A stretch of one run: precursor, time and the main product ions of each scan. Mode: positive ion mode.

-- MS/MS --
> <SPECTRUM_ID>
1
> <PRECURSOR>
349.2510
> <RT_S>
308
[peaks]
95.0870 (0.34)
100.1127 (0.34)
119.0843 (0.54)
120.9987 (0.33)
121.0337 (0.31)
145.0809 (0.35)
145.1001 (0.49)
146.1154 (1.00)
149.1311 (0.34)
151.0793 (0.36)
159.0285 (0.32)
161.1461 (0.32)
173.0162 (0.28)
173.1340 (0.28)
189.0901 (0.28)
203.1032 (0.28)
210.0163 (0.28)
229.1252 (0.34)
235.1308 (0.32)
245.9768 (0.29)
251.1286 (0.36)
256.9078 (0.31)
270.0711 (0.34)
280.1852 (0.29)
305.9321 (0.29)
328.1075 (0.27)
347.1243 (0.29)
347.2248 (0.29)

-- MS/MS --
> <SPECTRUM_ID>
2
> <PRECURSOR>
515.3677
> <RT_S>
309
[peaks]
123.1117 (0.04)
167.0582 (0.06)
175.9580 (0.03)
188.9562 (0.03)
191.0438 (0.05)
200.1447 (0.04)
221.1162 (0.04)
244.1389 (0.03)
274.0993 (0.04)
293.9351 (0.03)
319.0650 (0.04)
329.0206 (0.03)
329.2083 (0.04)
346.0505 (0.04)
351.9919 (0.04)
363.2105 (0.04)
364.0189 (0.03)
374.0814 (0.03)
389.2204 (0.05)
401.0566 (0.03)
442.1789 (0.03)
443.2467 (0.04)
445.1761 (0.04)
465.8477 (0.05)
470.8351 (0.03)
513.1882 (0.05)
513.3550 (0.24)
515.3721 (1.00)

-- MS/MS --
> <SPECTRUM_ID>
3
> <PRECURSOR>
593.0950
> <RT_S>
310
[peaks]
110.0689 (0.18)
117.1034 (0.20)
136.0733 (0.16)
145.0427 (0.16)
191.0741 (0.23)
200.1509 (0.19)
203.0694 (0.22)
205.0314 (0.18)
205.0766 (0.17)
237.1219 (0.17)
247.0300 (0.26)
335.0622 (0.16)
341.0858 (0.27)
349.0595 (0.24)
352.8812 (0.16)
367.0771 (1.00)
368.0749 (0.33)
376.9584 (0.17)
388.8514 (0.16)
423.1705 (0.16)
429.0822 (0.16)
507.3017 (0.16)
531.3234 (0.17)
547.8639 (0.16)
575.2292 (0.20)
585.8167 (0.20)
590.2711 (0.16)
591.0885 (0.41)

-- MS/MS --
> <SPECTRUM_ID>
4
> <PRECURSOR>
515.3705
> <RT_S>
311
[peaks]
139.0047 (0.11)
157.0372 (0.16)
157.1021 (0.11)
165.1243 (0.13)
175.0326 (0.13)
212.0692 (0.13)
244.0301 (0.13)
262.8497 (0.15)
267.0577 (0.12)
311.1867 (0.11)
312.1002 (0.12)
322.0938 (0.14)
325.1477 (0.10)
329.0386 (0.12)
330.8859 (0.13)
331.1756 (0.11)
337.3904 (0.16)
346.8803 (0.11)
386.0501 (0.13)
422.2866 (0.12)
423.7520 (0.11)
433.2187 (0.12)
445.3777 (0.16)
446.0667 (0.12)
472.1228 (0.12)
513.1895 (0.33)
513.3555 (0.31)
515.3740 (1.00)

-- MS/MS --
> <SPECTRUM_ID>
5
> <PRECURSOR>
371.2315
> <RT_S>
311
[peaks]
101.9521 (0.09)
132.0867 (0.09)
136.9242 (0.09)
142.0764 (0.08)
162.1230 (0.10)
167.0016 (0.07)
170.1047 (0.08)
174.1044 (0.09)
175.1564 (0.08)
193.0129 (0.09)
193.9209 (0.06)
196.9730 (0.07)
218.9170 (0.07)
229.0964 (0.16)
230.0985 (0.17)
231.1019 (0.10)
232.0741 (0.10)
232.9480 (0.10)
243.2069 (0.07)
247.1065 (1.00)
287.0764 (0.07)
298.1572 (0.09)
318.9156 (0.08)
327.0740 (0.07)
334.8655 (0.07)
356.9228 (0.10)
369.2312 (0.07)
369.2604 (0.28)

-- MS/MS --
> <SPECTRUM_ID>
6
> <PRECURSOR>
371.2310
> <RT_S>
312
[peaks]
109.1000 (0.10)
110.0729 (0.09)
116.0696 (0.09)
119.0820 (0.10)
121.1081 (0.10)
131.0901 (0.11)
136.0429 (0.10)
154.9292 (0.09)
158.0712 (0.11)
158.9958 (0.08)
174.0543 (0.13)
181.0843 (0.09)
192.0351 (0.11)
211.0962 (0.09)
229.0950 (0.46)
230.0964 (0.14)
237.0510 (0.09)
247.1057 (1.00)
247.1438 (0.10)
248.1119 (0.38)
249.0999 (0.08)
258.9789 (0.09)
260.1010 (0.10)
263.0494 (0.09)
279.2929 (0.09)
286.2468 (0.10)
357.1592 (0.08)
369.2503 (0.21)

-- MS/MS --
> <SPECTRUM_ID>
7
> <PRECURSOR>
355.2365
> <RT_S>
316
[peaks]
122.0101 (0.04)
145.9982 (0.03)
180.9347 (0.03)
194.8810 (0.07)
201.0721 (0.04)
212.8989 (0.09)
215.0941 (0.04)
216.9280 (0.05)
217.0297 (0.06)
220.9328 (0.06)
227.1116 (0.07)
230.0985 (0.05)
241.1350 (0.05)
248.1355 (0.05)
248.9449 (0.04)
254.0452 (0.05)
254.1848 (0.05)
263.0014 (0.04)
268.1318 (0.07)
276.8840 (0.05)
294.1740 (0.05)
297.1100 (0.06)
310.1975 (0.05)
311.2043 (0.05)
337.2267 (0.09)
338.2278 (0.05)
339.2061 (0.06)
355.2375 (1.00)

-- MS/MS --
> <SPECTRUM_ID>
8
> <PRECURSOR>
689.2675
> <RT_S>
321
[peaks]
107.9679 (0.11)
226.9511 (0.12)
235.1305 (0.09)
243.9425 (0.09)
253.0685 (0.14)
288.1997 (0.11)
299.8841 (0.09)
309.2336 (0.10)
332.9482 (0.12)
334.1549 (0.12)
349.1963 (0.10)
350.8830 (0.15)
365.1884 (0.15)
372.0931 (0.12)
446.2633 (0.12)
461.8774 (0.14)
462.9045 (0.10)
480.2035 (0.16)
480.8754 (0.10)
495.1946 (0.13)
496.2891 (0.14)
510.8118 (0.10)
570.8496 (0.10)
634.2222 (0.12)
657.2520 (0.11)
668.3342 (0.09)
676.1464 (0.10)
689.2651 (1.00)

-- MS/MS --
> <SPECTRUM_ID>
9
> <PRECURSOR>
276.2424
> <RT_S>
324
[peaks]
95.0190 (0.08)
96.0558 (0.09)
103.0441 (0.10)
107.0704 (0.11)
107.0890 (0.11)
123.1160 (0.08)
131.0821 (0.09)
133.1063 (0.08)
147.1159 (0.09)
149.0193 (0.09)
149.1190 (0.11)
154.1623 (0.10)
158.9331 (0.08)
161.1436 (0.08)
163.1125 (0.09)
164.1130 (0.09)
175.9816 (0.08)
176.1453 (0.08)
190.1347 (0.24)
191.1412 (0.09)
192.1715 (0.20)
204.1463 (0.19)
234.2193 (0.16)
235.2223 (0.10)
236.2307 (0.08)
236.9439 (0.09)
260.2039 (0.09)
276.2412 (1.00)

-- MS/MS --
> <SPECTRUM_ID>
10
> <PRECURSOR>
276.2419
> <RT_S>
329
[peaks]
93.0701 (0.12)
99.9879 (0.06)
104.0061 (0.06)
105.0714 (0.14)
106.0720 (0.07)
107.0829 (0.06)
110.0941 (0.06)
112.1205 (0.06)
119.0853 (0.10)
130.9298 (0.05)
133.0983 (0.11)
134.1061 (0.07)
136.1152 (0.06)
144.0762 (0.06)
147.1172 (0.11)
148.0834 (0.06)
150.1269 (0.15)
161.1320 (0.05)
164.1414 (0.07)
183.1151 (0.07)
192.1756 (0.23)
193.1772 (0.10)
217.1978 (0.11)
232.2139 (0.07)
234.2199 (1.00)
235.2223 (0.21)
249.0740 (0.07)
276.2416 (0.16)

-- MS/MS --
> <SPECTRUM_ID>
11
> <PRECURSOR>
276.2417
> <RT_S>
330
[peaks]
94.0710 (0.05)
98.9761 (0.06)
99.9865 (0.05)
101.9542 (0.05)
105.0684 (0.05)
106.0639 (0.05)
108.0851 (0.06)
119.0850 (0.13)
131.0897 (0.07)
133.1008 (0.16)
134.1048 (0.05)
135.1051 (0.06)
140.9164 (0.05)
147.1176 (0.19)
148.1147 (0.05)
149.1180 (0.10)
150.1253 (0.05)
151.1357 (0.05)
152.1429 (0.06)
161.1362 (0.05)
187.1495 (0.05)
193.1774 (0.05)
194.9337 (0.05)
232.9784 (0.06)
234.2215 (1.00)
235.2238 (0.26)
264.0999 (0.06)
276.2422 (0.24)

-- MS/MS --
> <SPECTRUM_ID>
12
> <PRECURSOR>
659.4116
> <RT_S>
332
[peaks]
101.0819 (0.13)
107.9661 (0.10)
158.9659 (0.12)
181.0873 (0.08)
224.9204 (0.08)
288.9104 (0.07)
304.9099 (0.12)
320.8663 (0.10)
330.9041 (0.10)
350.9025 (0.10)
367.2192 (0.11)
369.8899 (0.08)
397.2317 (0.10)
418.3737 (0.09)
424.1331 (0.08)
455.3195 (0.09)
459.8577 (0.09)
460.0882 (0.10)
486.8785 (0.08)
491.8578 (0.08)
507.8711 (0.09)
527.2941 (0.10)
619.3909 (0.09)
621.1207 (0.08)
657.3971 (0.30)
657.5394 (0.13)
657.7129 (0.09)
659.4144 (1.00)

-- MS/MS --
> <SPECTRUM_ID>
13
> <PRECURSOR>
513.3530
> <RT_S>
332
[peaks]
133.0996 (0.11)
135.0977 (0.11)
175.1011 (0.13)
184.0773 (0.10)
217.1479 (0.11)
221.0570 (0.11)
241.9577 (0.11)
249.1491 (0.09)
259.0818 (0.12)
265.1586 (0.10)
269.1368 (0.11)
277.1854 (0.12)
296.8700 (0.10)
309.1749 (0.09)
334.1012 (0.08)
338.1549 (0.08)
360.8665 (0.11)
364.0493 (0.13)
403.2557 (0.11)
410.2759 (0.09)
425.2981 (0.19)
426.2958 (0.10)
427.0440 (0.11)
493.2712 (0.10)
498.3852 (0.14)
511.2180 (0.08)
511.3358 (0.13)
513.3553 (1.00)

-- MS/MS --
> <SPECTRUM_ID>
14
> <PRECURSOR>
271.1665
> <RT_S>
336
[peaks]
93.0718 (0.20)
115.0528 (0.20)
117.0687 (0.43)
127.0571 (0.16)
128.0611 (0.76)
129.0682 (1.00)
130.0747 (0.38)
131.0412 (0.18)
141.0695 (0.27)
142.9340 (0.16)
143.0837 (0.18)
145.0989 (0.34)
152.0658 (0.18)
153.0707 (0.30)
155.0824 (0.43)
156.0912 (0.25)
157.0672 (0.16)
160.0894 (0.16)
160.1221 (0.17)
167.0838 (0.18)
168.0920 (0.28)
185.0951 (0.28)
186.0973 (0.16)
195.1087 (0.21)
202.0241 (0.16)
213.0905 (0.20)
213.1253 (0.17)
269.1627 (0.17)

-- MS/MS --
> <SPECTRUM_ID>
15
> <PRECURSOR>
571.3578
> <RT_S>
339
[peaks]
109.1064 (0.19)
117.0668 (0.15)
142.9412 (0.14)
163.0772 (0.16)
185.0157 (0.16)
207.1423 (0.14)
265.1359 (0.14)
275.0424 (0.13)
280.9155 (0.20)
288.9171 (0.16)
289.1608 (0.23)
296.8631 (0.12)
298.9275 (0.16)
305.1358 (0.18)
306.9323 (0.12)
307.1974 (0.13)
311.2780 (0.13)
323.2521 (0.15)
389.0163 (0.14)
407.1738 (0.12)
438.1913 (0.12)
438.8456 (0.13)
452.0935 (0.12)
467.3093 (0.14)
509.2580 (0.15)
555.2721 (0.13)
561.1308 (0.17)
571.3616 (1.00)

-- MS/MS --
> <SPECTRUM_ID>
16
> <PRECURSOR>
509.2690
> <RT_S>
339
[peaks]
124.1140 (0.17)
135.0098 (0.18)
137.1293 (0.14)
158.9584 (0.19)
162.9196 (0.14)
199.1408 (0.18)
233.1547 (0.13)
237.1464 (0.16)
237.1893 (0.14)
238.0821 (0.22)
265.0469 (0.23)
269.1335 (0.14)
277.1754 (0.15)
300.9162 (0.14)
302.1603 (0.15)
369.8057 (0.15)
385.3704 (0.23)
395.1718 (0.14)
404.1035 (0.15)
405.2284 (0.18)
408.2065 (0.18)
423.1664 (0.14)
423.2155 (0.15)
441.8065 (0.14)
474.6560 (0.17)
475.1244 (0.14)
507.2404 (0.15)
509.2737 (1.00)

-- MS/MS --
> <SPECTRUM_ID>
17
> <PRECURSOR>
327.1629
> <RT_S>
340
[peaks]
75.0647 (0.20)
109.0261 (0.19)
111.0166 (0.19)
115.0343 (0.19)
121.1038 (0.19)
135.1137 (0.18)
136.1288 (0.23)
137.1330 (0.19)
140.0204 (0.20)
145.0504 (0.44)
149.1311 (0.20)
155.0210 (0.19)
158.9962 (0.26)
161.0257 (0.18)
163.0566 (0.25)
163.1473 (0.19)
164.0288 (0.17)
170.0292 (0.17)
177.0037 (0.41)
191.0371 (0.18)
200.0415 (0.40)
201.0032 (0.30)
201.0408 (0.24)
209.1519 (0.17)
219.0133 (0.28)
237.0274 (0.18)
261.0256 (0.44)
279.0383 (1.00)

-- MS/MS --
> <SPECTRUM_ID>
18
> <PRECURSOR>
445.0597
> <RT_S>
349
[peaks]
111.0818 (0.06)
111.1174 (0.05)
133.0973 (0.07)
135.0815 (0.06)
147.1161 (0.05)
148.1147 (0.06)
150.1318 (0.06)
161.1311 (0.06)
185.0402 (0.18)
189.1724 (0.05)
203.0558 (0.11)
203.1771 (0.06)
204.0518 (0.07)
221.1902 (0.05)
237.2107 (0.05)
245.0382 (0.06)
245.0497 (0.05)
270.0582 (0.05)
302.2883 (0.06)
341.1183 (0.05)
343.3015 (0.06)
347.0929 (0.26)
348.1000 (0.14)
365.1072 (1.00)
366.1073 (0.13)
367.1148 (0.08)
384.3123 (0.05)
399.3963 (0.06)

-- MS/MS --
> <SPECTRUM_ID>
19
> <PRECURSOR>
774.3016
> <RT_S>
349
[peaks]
122.1090 (0.06)
135.1208 (0.06)
139.1502 (0.07)
149.1327 (0.10)
226.9413 (0.06)
245.0402 (0.09)
273.2516 (0.06)
274.2541 (0.07)
279.0361 (0.11)
334.9876 (0.07)
350.9397 (0.06)
400.9968 (0.06)
443.0177 (0.06)
461.0279 (0.77)
462.0371 (0.08)
463.0373 (0.08)
479.0399 (1.00)
481.0355 (0.07)
483.0435 (0.06)
497.0497 (0.31)
645.4263 (0.06)
729.3801 (0.10)
733.2755 (0.30)
734.2854 (0.16)
735.2777 (0.08)
751.2926 (0.33)
752.2915 (0.23)
753.2859 (0.07)

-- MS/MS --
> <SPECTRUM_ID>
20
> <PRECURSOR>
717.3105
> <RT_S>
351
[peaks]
107.9650 (0.04)
158.9620 (0.10)
178.1372 (0.04)
183.0797 (0.09)
185.0400 (0.11)
203.0522 (0.13)
204.0516 (0.05)
226.9538 (0.07)
263.2787 (0.05)
329.0825 (0.04)
342.1223 (0.05)
347.0966 (0.36)
348.0975 (0.11)
357.1932 (0.05)
365.1058 (1.00)
366.1104 (0.09)
382.8347 (0.05)
428.0435 (0.06)
445.0488 (0.19)
446.0621 (0.05)
447.0550 (0.05)
448.0544 (0.05)
494.0400 (0.05)
598.7818 (0.05)
637.3560 (0.76)
638.3618 (0.27)
638.4753 (0.06)
639.3572 (0.18)

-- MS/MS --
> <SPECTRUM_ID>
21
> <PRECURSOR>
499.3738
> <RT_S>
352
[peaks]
103.0501 (0.10)
104.1081 (0.10)
106.1150 (0.09)
135.1183 (0.07)
184.0734 (0.26)
185.0832 (0.10)
237.0266 (0.10)
243.0112 (0.10)
250.9489 (0.10)
269.0973 (0.08)
280.0486 (0.07)
305.1529 (0.11)
321.2011 (0.09)
376.9851 (0.07)
397.9892 (0.08)
408.2020 (0.09)
408.2784 (0.09)
413.2154 (0.10)
434.1425 (0.08)
435.2545 (0.07)
443.0158 (0.10)
454.8520 (0.12)
461.0464 (0.09)
481.3832 (0.08)
482.3697 (0.06)
497.3602 (0.10)
497.4077 (0.07)
499.3727 (1.00)

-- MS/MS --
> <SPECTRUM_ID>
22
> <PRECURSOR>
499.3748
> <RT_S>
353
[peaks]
104.1083 (0.49)
105.0703 (0.34)
123.1097 (0.30)
137.1295 (0.21)
149.0999 (0.31)
158.9700 (0.29)
165.1297 (0.24)
177.1589 (0.27)
178.1164 (0.27)
184.0914 (0.23)
197.1382 (0.37)
216.1377 (0.34)
225.9637 (0.29)
226.9460 (0.23)
229.0525 (0.26)
239.0569 (0.31)
257.2244 (0.21)
317.1523 (0.22)
338.8548 (0.23)
377.1446 (0.28)
397.8792 (0.32)
405.2050 (0.26)
426.1856 (0.34)
427.1640 (0.34)
455.3245 (0.30)
496.3753 (0.21)
497.3575 (0.40)
499.3781 (1.00)

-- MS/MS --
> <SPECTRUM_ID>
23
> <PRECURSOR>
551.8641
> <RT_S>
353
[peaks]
136.0498 (0.14)
147.0676 (0.07)
198.9586 (0.04)
214.9728 (0.06)
216.9660 (0.12)
225.9756 (0.06)
226.9908 (0.05)
228.9941 (0.10)
229.9996 (0.05)
276.1398 (0.04)
280.8859 (0.05)
305.9122 (0.23)
307.9096 (1.00)
308.9150 (0.09)
309.9081 (0.45)
310.9134 (0.11)
470.4344 (0.04)

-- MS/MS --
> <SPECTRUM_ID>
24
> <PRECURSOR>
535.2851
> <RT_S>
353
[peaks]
107.9601 (0.12)
120.0879 (0.11)
123.0876 (0.11)
191.0139 (0.11)
230.9389 (0.12)
241.0489 (0.12)
241.1230 (0.15)
260.2014 (0.14)
262.9211 (0.09)
267.2274 (0.12)
271.1948 (0.09)
272.1559 (0.10)
288.9142 (0.15)
289.1375 (0.09)
293.0968 (0.11)
298.9005 (0.09)
305.0807 (0.12)
311.2469 (0.09)
316.1996 (0.13)
379.2965 (0.09)
389.0091 (0.09)
401.8588 (0.10)
414.4067 (0.10)
423.1794 (0.09)
439.2300 (0.11)
482.3798 (0.09)
533.2435 (0.12)
535.2895 (1.00)

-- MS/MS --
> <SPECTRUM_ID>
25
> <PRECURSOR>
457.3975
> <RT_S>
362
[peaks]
112.0780 (0.11)
114.0911 (0.13)
116.0690 (0.70)
117.0369 (0.08)
121.0998 (0.09)
121.1173 (0.08)
133.1068 (0.08)
139.1153 (0.08)
144.1050 (0.08)
158.0826 (0.44)
163.1157 (0.08)
167.0354 (0.08)
179.1406 (0.09)
213.1638 (0.09)
217.1579 (0.09)
236.1611 (0.10)
240.2402 (0.09)
334.3120 (0.09)
337.2808 (0.08)
338.2728 (0.08)
373.1360 (0.08)
380.3137 (0.55)
381.3211 (0.29)
394.1921 (0.08)
398.3273 (0.94)
399.3319 (0.24)
400.3322 (0.09)
457.4008 (1.00)

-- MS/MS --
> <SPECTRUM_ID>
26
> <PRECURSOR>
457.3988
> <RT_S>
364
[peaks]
112.0756 (0.10)
114.0563 (0.08)
116.0706 (0.50)
117.0735 (0.04)
130.0818 (0.04)
140.0627 (0.04)
140.9568 (0.04)
147.0029 (0.04)
158.0805 (0.22)
193.0851 (0.04)
202.0161 (0.04)
205.9899 (0.05)
217.1481 (0.04)
232.0774 (0.05)
282.2807 (0.08)
285.9820 (0.04)
292.2864 (0.04)
336.3295 (0.05)
345.8178 (0.04)
354.3378 (0.10)
355.3497 (0.08)
380.3185 (0.33)
381.3231 (0.10)
398.3243 (0.35)
399.3277 (0.11)
414.1393 (0.04)
455.3584 (0.05)
457.4008 (1.00)

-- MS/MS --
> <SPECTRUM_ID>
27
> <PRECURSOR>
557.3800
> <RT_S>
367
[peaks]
142.9410 (0.07)
153.1213 (0.06)
171.0739 (0.07)
196.0715 (0.11)
200.9532 (0.15)
255.1752 (0.07)
261.0359 (0.08)
274.0593 (0.10)
292.8847 (0.08)
299.9533 (0.08)
316.1349 (0.08)
323.1407 (0.08)
349.8700 (0.06)
375.2480 (0.07)
427.8416 (0.06)
432.1458 (0.06)
440.2218 (0.08)
462.2157 (0.06)
465.2328 (0.07)
483.2222 (0.06)
487.3345 (0.09)
495.2348 (0.07)
495.3367 (0.06)
497.3644 (0.10)
548.9302 (0.06)
555.3613 (0.08)
555.4260 (0.10)
557.3834 (1.00)

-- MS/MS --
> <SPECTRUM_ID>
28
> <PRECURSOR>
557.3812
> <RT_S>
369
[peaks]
112.0759 (0.39)
146.1158 (0.35)
161.0500 (0.36)
195.1113 (0.52)
206.8928 (0.37)
217.0097 (0.41)
255.1212 (0.34)
261.1773 (0.41)
286.1056 (0.34)
297.1267 (0.41)
297.2948 (0.48)
357.1478 (0.50)
361.2629 (0.41)
378.9194 (0.38)
380.9132 (0.34)
383.2122 (0.37)
387.1729 (0.48)
399.2485 (0.43)
408.8816 (0.39)
431.2733 (0.41)
443.2375 (0.36)
455.2762 (0.43)
460.3521 (0.46)
497.3318 (0.37)
497.3629 (0.69)
523.1741 (0.40)
555.3708 (0.79)
557.3823 (1.00)

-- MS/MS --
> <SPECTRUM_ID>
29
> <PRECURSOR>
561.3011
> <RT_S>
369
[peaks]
105.1089 (0.13)
129.1029 (0.15)
132.9871 (0.10)
157.0995 (0.12)
159.1114 (0.10)
184.0731 (0.11)
262.9206 (0.10)
279.9122 (0.14)
288.9170 (0.17)
289.1403 (0.11)
300.9023 (0.14)
302.0633 (0.10)
307.1902 (0.11)
309.0732 (0.10)
358.1193 (0.10)
363.2445 (0.12)
383.2128 (0.12)
398.8360 (0.12)
423.1334 (0.10)
452.2118 (0.18)
457.2706 (0.12)
460.2374 (0.10)
472.2870 (0.10)
513.3168 (0.14)
514.1964 (0.15)
543.3405 (0.12)
559.3406 (0.13)
561.3041 (1.00)

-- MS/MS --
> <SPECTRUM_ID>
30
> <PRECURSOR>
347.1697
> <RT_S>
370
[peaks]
101.0939 (0.05)
104.1115 (0.06)
136.0894 (0.07)
142.9578 (0.06)
143.0911 (0.08)
149.1288 (0.06)
162.0342 (0.07)
177.0292 (0.06)
189.0136 (0.07)
203.0239 (0.07)
215.1319 (0.06)
217.0335 (0.07)
226.9635 (0.06)
228.0585 (0.08)
233.0902 (0.31)
234.0914 (0.07)
244.9916 (0.09)
289.1533 (1.00)
289.1877 (0.07)
290.1604 (0.15)
301.1198 (0.06)
303.2667 (0.06)
307.1675 (0.06)
309.0872 (0.07)
331.2572 (0.18)
332.2586 (0.07)
345.1987 (0.09)
345.3177 (0.06)

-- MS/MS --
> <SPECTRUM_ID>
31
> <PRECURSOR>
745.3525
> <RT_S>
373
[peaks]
142.9410 (0.16)
155.1027 (0.16)
265.9592 (0.15)
266.9695 (0.14)
267.1126 (0.12)
271.1251 (0.16)
279.1566 (0.19)
289.1443 (0.20)
299.9223 (0.12)
304.9963 (0.15)
336.9222 (0.13)
348.2266 (0.12)
372.2048 (0.16)
372.8924 (0.12)
415.2566 (0.16)
420.2028 (0.17)
423.3336 (0.14)
427.2079 (0.12)
440.8902 (0.13)
477.3212 (0.15)
480.2054 (0.32)
482.3990 (0.14)
500.4124 (0.13)
514.7827 (0.20)
588.7819 (0.14)
742.1314 (0.14)
742.2778 (0.18)
745.3521 (1.00)

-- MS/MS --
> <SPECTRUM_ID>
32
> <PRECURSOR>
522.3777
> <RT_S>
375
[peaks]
91.0632 (0.07)
94.0750 (0.05)
104.1097 (0.04)
128.9584 (0.04)
158.9687 (0.06)
179.1058 (0.04)
184.0744 (0.07)
185.0783 (0.04)
209.0776 (0.04)
215.0302 (0.05)
223.9220 (0.05)
226.1791 (0.06)
236.1487 (0.07)
254.1312 (0.05)
271.1915 (0.04)
275.1254 (0.06)
283.2456 (0.06)
300.9822 (0.04)
314.2773 (0.04)
321.2519 (0.05)
445.3070 (0.05)
459.2440 (0.04)
460.2724 (0.05)
461.2592 (0.04)
481.2177 (0.04)
517.6646 (0.04)
520.3396 (0.04)
522.3793 (1.00)

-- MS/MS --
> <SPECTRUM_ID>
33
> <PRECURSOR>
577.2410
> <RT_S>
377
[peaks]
115.0367 (0.08)
142.9382 (0.19)
143.0175 (0.07)
160.9672 (0.09)
175.9530 (0.07)
194.0847 (0.07)
207.1053 (0.07)
279.0876 (0.07)
288.9367 (0.08)
289.1476 (0.07)
291.1647 (0.08)
304.9912 (1.00)
305.1223 (0.08)
305.9984 (0.08)
316.1995 (0.07)
335.1136 (0.07)
339.9106 (0.09)
348.2425 (0.07)
380.8445 (0.07)
391.2850 (0.08)
392.2107 (0.07)
422.2463 (0.07)
437.3757 (0.10)
463.1803 (0.07)
468.1018 (0.07)
483.0836 (0.07)
485.0409 (0.08)
500.3337 (0.09)

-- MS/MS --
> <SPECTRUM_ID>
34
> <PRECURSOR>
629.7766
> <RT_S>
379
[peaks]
147.0654 (0.14)
153.0552 (0.15)
173.0928 (0.16)
186.0515 (0.14)
186.9447 (0.14)
213.9557 (0.15)
226.9519 (0.17)
226.9875 (0.14)
233.1610 (0.17)
267.9793 (0.17)
286.9656 (0.17)
288.9192 (0.15)
294.8848 (0.26)
297.1790 (0.14)
305.9097 (0.40)
306.9094 (0.19)
307.9149 (1.00)
308.9193 (0.26)
309.2032 (0.14)
309.9079 (0.67)
315.1910 (0.16)
345.2074 (0.14)
379.1646 (0.14)
401.1369 (0.17)
439.3008 (0.16)
485.1636 (0.16)
544.9942 (0.16)
548.8713 (0.15)

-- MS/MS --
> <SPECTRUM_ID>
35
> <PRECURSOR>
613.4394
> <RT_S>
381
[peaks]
104.1076 (0.08)
107.9146 (0.08)
111.1172 (0.09)
112.0742 (0.09)
138.0913 (0.08)
143.1438 (0.19)
186.1105 (0.15)
194.1879 (0.25)
195.1758 (0.10)
226.2145 (1.00)
227.2186 (0.29)
228.2197 (0.13)
246.1647 (0.09)
300.1783 (0.08)
314.2632 (0.09)
315.1941 (0.09)
318.1976 (0.22)
415.1321 (0.09)
423.2898 (0.08)
429.2598 (0.27)
429.3302 (0.09)
430.2610 (0.08)
440.2726 (0.08)
441.2592 (0.11)
445.2650 (0.09)
453.2247 (0.08)
581.4274 (0.09)
613.4451 (0.67)

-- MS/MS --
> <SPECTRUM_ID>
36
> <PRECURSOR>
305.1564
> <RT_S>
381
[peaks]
104.1259 (0.15)
107.0501 (0.11)
121.1019 (0.11)
127.0042 (0.12)
127.9997 (0.17)
128.0560 (0.14)
129.0624 (0.12)
131.0779 (0.12)
135.0955 (0.15)
136.9128 (0.14)
151.0723 (0.11)
160.0419 (0.19)
163.0215 (0.14)
170.1023 (0.15)
173.1318 (0.12)
180.9563 (0.12)
187.1498 (0.13)
187.9102 (0.14)
196.1279 (0.14)
235.1497 (0.14)
240.1042 (0.11)
247.1492 (0.17)
257.1860 (0.13)
261.1653 (0.14)
262.1591 (0.14)
278.9912 (0.13)
289.1375 (0.13)
305.1559 (1.00)

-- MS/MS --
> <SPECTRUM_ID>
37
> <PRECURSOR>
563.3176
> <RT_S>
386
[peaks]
104.1075 (0.11)
107.9661 (0.05)
140.9519 (0.05)
173.0740 (0.05)
181.9829 (0.05)
184.0725 (0.06)
185.0388 (0.05)
220.9446 (0.06)
246.1394 (0.06)
277.1457 (0.05)
288.9227 (0.06)
290.1498 (0.07)
293.2089 (0.04)
329.1470 (0.04)
347.8930 (0.05)
357.1335 (0.05)
376.2131 (0.04)
379.9862 (0.05)
440.0639 (0.06)
449.1617 (0.05)
475.3066 (0.05)
488.8171 (0.06)
499.3854 (0.05)
503.3425 (0.05)
553.4916 (0.04)
561.3666 (0.04)
561.3996 (0.05)
563.3182 (1.00)

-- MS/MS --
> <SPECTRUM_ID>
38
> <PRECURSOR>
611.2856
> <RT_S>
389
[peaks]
293.2090 (0.07)
299.7300 (0.06)
347.2625 (0.05)
354.3485 (0.05)
371.0202 (0.07)
388.8753 (0.05)
398.9752 (0.08)
431.8201 (0.06)
485.2510 (0.07)
496.8450 (0.06)
518.1489 (0.08)
533.2063 (0.05)
533.3028 (0.07)
535.2762 (0.06)
538.2630 (0.21)
539.2561 (0.11)
540.2606 (0.06)
546.0165 (0.06)
551.2823 (0.08)
552.2612 (0.06)
565.5525 (0.06)
566.2816 (0.06)
567.2955 (0.25)
568.3033 (0.07)
569.3127 (0.06)
573.3839 (0.06)
607.8605 (0.06)
611.2868 (1.00)

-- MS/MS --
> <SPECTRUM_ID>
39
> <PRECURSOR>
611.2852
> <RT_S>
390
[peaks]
158.9582 (0.22)
173.0790 (0.13)
200.9452 (0.10)
218.9197 (0.12)
223.0883 (0.11)
226.9514 (0.12)
290.9297 (0.13)
342.8884 (0.10)
343.2128 (0.12)
346.9393 (0.12)
365.2118 (0.10)
377.2904 (0.16)
381.3137 (0.16)
381.8852 (0.12)
392.8801 (0.10)
442.2621 (0.09)
445.2177 (0.14)
526.8321 (0.10)
527.3073 (0.15)
529.1323 (0.11)
538.2658 (0.10)
539.2691 (0.10)
544.3241 (0.13)
549.2897 (0.12)
565.3007 (0.11)
567.3058 (0.11)
569.2966 (0.10)
611.2875 (1.00)

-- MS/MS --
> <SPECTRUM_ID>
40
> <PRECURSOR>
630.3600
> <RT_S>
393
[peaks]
129.9862 (0.12)
262.9335 (0.08)
270.1268 (0.09)
288.9258 (0.10)
289.1572 (0.11)
289.9496 (0.08)
340.1302 (0.08)
340.2587 (0.12)
340.9161 (0.10)
342.2292 (0.08)
344.2498 (0.08)
365.2005 (0.10)
399.1814 (0.08)
400.2757 (0.08)
421.2156 (0.09)
429.2382 (0.09)
441.8523 (0.10)
469.4195 (0.12)
470.2937 (0.11)
471.2927 (0.10)
473.3558 (0.11)
494.1775 (0.14)
497.3680 (0.08)
498.3449 (0.08)
527.2161 (0.08)
563.3153 (0.09)
628.4130 (0.11)
630.3599 (1.00)

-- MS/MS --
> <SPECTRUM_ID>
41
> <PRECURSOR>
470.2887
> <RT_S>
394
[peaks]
113.9866 (0.18)
130.0044 (0.14)
133.1041 (0.17)
149.0899 (0.16)
153.0894 (0.15)
155.0855 (0.12)
161.1361 (0.18)
173.0712 (0.16)
191.1483 (0.15)
192.9935 (0.20)
193.1566 (0.12)
215.9266 (0.14)
222.9369 (0.16)
225.1442 (0.14)
235.1065 (0.13)
236.1482 (0.15)
246.9955 (0.14)
249.0107 (0.17)
300.2225 (0.16)
326.0381 (0.12)
402.1572 (0.12)
405.1120 (0.14)
409.2927 (0.17)
419.1432 (0.13)
438.2619 (0.14)
440.2390 (0.12)
442.3088 (0.16)
470.2860 (1.00)

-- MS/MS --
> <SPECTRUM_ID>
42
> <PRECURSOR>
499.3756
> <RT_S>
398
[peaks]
104.1070 (0.56)
133.0856 (0.12)
136.0824 (0.12)
158.9723 (0.14)
172.0463 (0.10)
184.0719 (0.19)
185.0831 (0.09)
193.1205 (0.09)
199.1434 (0.10)
203.0237 (0.10)
207.1277 (0.09)
236.1475 (0.24)
237.1468 (0.11)
238.1512 (0.11)
261.1485 (0.11)
268.9308 (0.09)
309.1109 (0.09)
313.2259 (0.10)
315.8413 (0.10)
339.2899 (0.09)
347.2803 (0.11)
365.1774 (0.09)
418.8781 (0.11)
496.2320 (0.11)
496.3830 (0.12)
497.2565 (0.09)
497.3678 (0.17)
499.3748 (1.00)

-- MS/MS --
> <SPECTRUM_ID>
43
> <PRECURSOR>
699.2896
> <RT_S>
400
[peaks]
158.8706 (0.04)
205.1279 (0.05)
232.1742 (0.04)
265.9532 (0.04)
358.2137 (0.04)
359.1862 (0.05)
361.1408 (1.00)
362.1463 (0.31)
363.1434 (0.14)
363.1792 (0.05)
365.1354 (0.10)
412.8802 (0.05)
425.1216 (0.04)
615.0944 (0.04)
661.7769 (0.04)

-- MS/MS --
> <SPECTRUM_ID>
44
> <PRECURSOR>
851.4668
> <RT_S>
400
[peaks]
158.9657 (0.14)
175.9501 (0.16)
243.9462 (0.13)
305.9186 (0.14)
315.1278 (0.14)
349.2908 (0.13)
350.2095 (0.20)
362.1456 (0.14)
394.2901 (0.19)
420.1913 (0.18)
424.8990 (0.14)
425.1503 (0.13)
437.1630 (0.21)
453.3001 (0.15)
475.1765 (0.13)
513.3230 (1.00)
514.3304 (0.30)
525.3447 (0.15)
530.3789 (0.18)
582.8101 (0.13)
592.7737 (0.13)
650.3687 (0.18)
674.0798 (0.14)
736.7427 (0.15)
744.7266 (0.18)
789.5018 (0.18)
808.0082 (0.16)
836.8845 (0.19)

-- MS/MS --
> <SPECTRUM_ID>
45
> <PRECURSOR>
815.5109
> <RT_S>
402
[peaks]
107.9662 (0.39)
135.0931 (0.36)
151.0697 (0.42)
190.1098 (0.30)
341.1995 (0.27)
355.2443 (0.34)
388.8948 (0.24)
394.1006 (0.24)
428.8767 (0.36)
434.2013 (0.27)
447.9184 (0.25)
449.0950 (0.27)
472.9148 (0.30)
477.0613 (0.42)
511.0517 (0.27)
527.0979 (0.29)
527.2030 (0.24)
541.2833 (0.24)
581.7969 (0.30)
622.3517 (0.24)
626.9875 (0.27)
661.3163 (0.35)
676.9041 (0.33)
677.3650 (0.31)
727.8461 (0.28)
800.9992 (0.27)
813.4067 (0.30)
815.5096 (1.00)

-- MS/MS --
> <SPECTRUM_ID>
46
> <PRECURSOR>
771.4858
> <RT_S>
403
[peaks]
103.9552 (0.10)
226.9456 (0.08)
237.1310 (0.07)
242.9183 (0.09)
255.2932 (0.09)
313.1227 (0.15)
314.1145 (0.07)
329.2154 (0.07)
343.2130 (0.06)
392.0682 (0.11)
452.8596 (0.09)
461.3183 (0.13)
467.1371 (0.11)
486.2681 (0.06)
493.1208 (0.06)
512.0776 (0.09)
522.7930 (0.11)
537.3589 (0.10)
555.3235 (0.08)
625.3934 (0.09)
700.2991 (0.08)
703.1987 (0.08)
703.3094 (0.07)
740.3552 (0.08)
755.4692 (0.07)
767.4189 (0.09)
769.4890 (0.12)
771.4839 (1.00)

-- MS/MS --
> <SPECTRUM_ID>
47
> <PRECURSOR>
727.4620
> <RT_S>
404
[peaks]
129.1029 (0.13)
192.9410 (0.10)
230.0894 (0.14)
283.2251 (0.15)
287.1573 (0.13)
290.9265 (0.13)
310.9059 (0.11)
313.1133 (0.27)
314.1286 (0.11)
356.2012 (0.13)
363.1915 (0.11)
382.2044 (0.11)
383.2089 (0.13)
394.1318 (0.10)
398.8754 (0.11)
420.8277 (0.11)
503.0432 (0.14)
551.0079 (0.12)
573.0450 (0.13)
575.0477 (0.15)
639.8394 (0.11)
644.3781 (0.12)
699.8620 (0.10)
706.4269 (0.11)
722.8821 (0.11)
723.4762 (0.11)
725.3456 (0.10)
727.4594 (1.00)

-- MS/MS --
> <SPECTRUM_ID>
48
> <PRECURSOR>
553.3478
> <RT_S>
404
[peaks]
107.9661 (0.17)
109.1022 (0.13)
174.1306 (0.13)
186.1299 (0.15)
189.0246 (0.15)
191.0355 (0.11)
194.9365 (0.10)
223.0766 (0.20)
224.1450 (0.15)
259.1105 (0.10)
283.2217 (0.11)
307.0996 (0.13)
309.1013 (0.10)
325.1010 (0.15)
350.9024 (0.10)
369.0558 (0.12)
369.2241 (0.12)
397.0928 (0.11)
402.1813 (0.11)
427.0357 (0.11)
443.2005 (0.12)
463.2115 (0.12)
485.7899 (0.12)
493.3283 (0.15)
494.3324 (0.13)
499.2918 (0.11)
551.3326 (0.21)
553.3498 (1.00)

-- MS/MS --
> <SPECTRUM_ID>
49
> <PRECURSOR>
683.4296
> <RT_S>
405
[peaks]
142.0574 (0.10)
200.9478 (0.10)
296.0200 (0.09)
302.0978 (0.09)
313.1194 (0.09)
315.1315 (0.08)
315.1628 (0.08)
330.9038 (0.08)
335.1239 (0.10)
346.2503 (0.08)
365.6951 (0.09)
369.1628 (0.12)
383.2127 (0.07)
391.2212 (0.09)
411.2235 (0.07)
438.8536 (0.09)
445.3438 (0.08)
497.1948 (0.07)
525.2302 (0.08)
528.4003 (0.08)
535.1650 (0.07)
545.0396 (0.08)
567.2331 (0.08)
597.2198 (0.09)
627.2609 (0.10)
645.1307 (0.08)
681.3843 (0.08)
683.4285 (1.00)

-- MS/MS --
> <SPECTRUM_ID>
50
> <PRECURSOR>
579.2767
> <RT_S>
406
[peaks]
293.1411 (0.06)
307.1042 (0.05)
309.1154 (1.00)
310.1206 (0.22)
313.1120 (0.05)
315.1335 (0.06)
327.1259 (0.36)
328.1255 (0.06)

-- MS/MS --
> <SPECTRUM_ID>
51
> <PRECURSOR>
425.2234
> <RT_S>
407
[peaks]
119.0858 (0.19)
129.0705 (0.13)
155.0863 (0.10)
156.0164 (0.10)
157.1030 (0.17)
182.0876 (0.10)
187.0822 (0.11)
209.1350 (0.11)
212.1418 (0.10)
227.0348 (0.13)
229.1547 (0.18)
240.9899 (0.10)
241.0856 (0.11)
259.0627 (0.10)
264.0774 (0.10)
283.1382 (0.15)
301.1373 (0.10)
309.1140 (1.00)
310.1180 (0.40)
311.1096 (0.17)
313.1221 (0.14)
315.1309 (0.24)
316.1476 (0.11)
327.1244 (0.47)
328.1263 (0.11)
329.1335 (0.12)
409.3118 (0.12)
423.2698 (0.14)

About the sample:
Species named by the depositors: Scleractinia
Mass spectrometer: maXis
Preparation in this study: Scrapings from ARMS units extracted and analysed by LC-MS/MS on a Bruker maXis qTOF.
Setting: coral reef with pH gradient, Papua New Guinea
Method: maXis qTOF LC-MS
Material: ARMS unit scrapings
Dataset: Papua New Guinea pH gradient ARMS
